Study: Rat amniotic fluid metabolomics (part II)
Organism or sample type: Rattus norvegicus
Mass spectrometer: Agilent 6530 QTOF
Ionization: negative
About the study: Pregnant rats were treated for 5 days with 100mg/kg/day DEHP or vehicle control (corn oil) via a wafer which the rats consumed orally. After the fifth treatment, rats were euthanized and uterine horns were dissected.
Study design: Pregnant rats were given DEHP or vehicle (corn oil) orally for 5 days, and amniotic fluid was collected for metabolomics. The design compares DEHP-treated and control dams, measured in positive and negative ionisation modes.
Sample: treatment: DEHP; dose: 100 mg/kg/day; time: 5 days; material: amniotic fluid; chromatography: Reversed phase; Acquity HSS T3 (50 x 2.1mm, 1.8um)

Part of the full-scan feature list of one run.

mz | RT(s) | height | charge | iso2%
429.075 | 148 | 4.0e3 | 1 | -
470.079 | 148 | 2.8e3 | - | -
223.033 | 148 | 1.9e3 | - | -
202.045 | 148 | 1.4e3 | - | -
345.136 | 148 | 1.4e3 | 1 | -
210.076 | 148 | 1.3e3 | - | -
267.096 | 148 | 1.2e3 | - | -
518.184 | 148 | 9.2e2 | - | -
547.141 | 149 | 4.9e3 | - | -
600.165 | 149 | 4.4e3 | - | -
710.225 | 149 | 3.8e3 | 1 | -
566.200 | 149 | 2.1e3 | - | -
487.092 | 149 | 2.0e3 | - | -
606.179 | 149 | 1.8e3 | 1 | -
787.224 | 149 | 1.6e3 | - | -
481.090 | 149 | 4.2e3 | - | -
421.046 | 149 | 2.4e3 | - | -
719.237 | 149 | 2.3e3 | - | -
487.101 | 149 | 2.3e3 | - | -
590.145 | 149 | 2.0e3 | 1 | 36
472.068 | 149 | 1.4e3 | - | -
668.149 | 149 | 1.3e3 | 1 | -
554.166 | 149 | 1.3e3 | - | -
286.002 | 149 | 1.3e3 | - | -
225.055 | 149 | 1.2e3 | - | -
405.073 | 149 | 1.0e3 | - | -
411.087 | 149 | 9.4e2 | - | -
195.050 | 149 | 9.4e2 | - | -
301.053 | 149 | 9.2e2 | - | -
471.073 | 150 | 2.9e3 | - | -
967.004 | 150 | 2.2e3 | - | -
725.251 | 150 | 1.0e3 | - | -
285.020 | 150 | 9.6e2 | - | -
474.070 | 150 | 1.4e3 | - | -
248.114 | 150 | 9.1e2 | - | -
296.099 | 151 | 2.8e3 | - | -
235.072 | 151 | 2.6e3 | - | -
461.178 | 151 | 1.8e3 | 1 | -
237.067 | 151 | 1.7e3 | - | -
164.944 | 151 | 1.5e3 | - | -
477.078 | 151 | 1.1e3 | - | -
332.078 | 151 | 2.3e3 | 1 | 52
362.017 | 152 | 2.4e3 | - | -
310.000 | 152 | 1.5e3 | - | -
368.032 | 152 | 1.3e3 | - | -
218.995 | 152 | 9.5e2 | - | -
154.917 | 152 | 9.1e2 | - | -
161.045 | 153 | 3.3e3 | - | -
317.064 | 153 | 1.2e3 | - | -
129.020 | 153 | 3.0e3 | - | -
430.005 | 153 | 1.0e3 | - | -
597.184 | 155 | 4.5e3 | 1 | 47
191.018 | 155 | 2.7e3 | - | -
190.927 | 155 | 1.3e3 | - | -
293.057 | 155 | 1.1e3 | - | -
281.106 | 156 | 1.1e3 | - | -
164.937 | 157 | 3.4e3 | - | -
186.928 | 157 | 1.2e3 | - | -
219.077 | 158 | 1.3e3 | - | -
248.962 | 158 | 1.6e3 | - | -
102.957 | 160 | 2.2e3 | - | -
178.976 | 160 | 1.4e3 | - | -
157.011 | 161 | 2.5e3 | - | -
226.918 | 162 | 9.5e2 | - | -
180.972 | 162 | 2.1e3 | - | -
232.918 | 162 | 1.4e3 | - | -
146.938 | 163 | 1.0e3 | - | -
225.083 | 163 | 1.7e3 | - | -
179.048 | 163 | 1.2e3 | - | -
207.931 | 163 | 9.5e2 | - | -
146.982 | 164 | 2.1e3 | - | -
331.113 | 164 | 1.8e3 | - | -
310.931 | 164 | 1.4e3 | - | -
304.914 | 164 | 1.1e3 | - | -
241.082 | 165 | 4.0e3 | - | -
199.025 | 167 | 1.1e3 | - | -
191.019 | 167 | 2.2e3 | - | -
284.055 | 168 | 2.4e3 | - | -
131.035 | 168 | 1.1e3 | - | -
207.052 | 168 | 1.0e3 | - | -
331.095 | 168 | 1.5e3 | - | -
161.047 | 170 | 1.9e3 | - | -
957.970 | 170 | 1.1e3 | - | -
242.943 | 173 | 4.1e3 | - | -
166.925 | 173 | 1.4e3 | - | -
73.030 | 173 | 9.6e2 | - | -
185.042 | 173 | 3.6e3 | - | -
197.022 | 173 | 1.8e3 | - | -
217.031 | 174 | 1.2e3 | - | -
247.013 | 174 | 1.0e3 | - | -
161.079 | 174 | 1.4e3 | - | -
199.026 | 175 | 1.1e3 | - | -
248.962 | 176 | 1.6e3 | - | -
207.050 | 176 | 1.4e3 | - | -
209.056 | 177 | 9.2e2 | - | -
178.976 | 177 | 1.2e3 | - | -
230.952 | 178 | 1.1e3 | - | -
416.049 | 179 | 1.7e3 | - | -
232.924 | 179 | 9.9e2 | - | -
414.084 | 180 | 3.7e3 | 1 | -
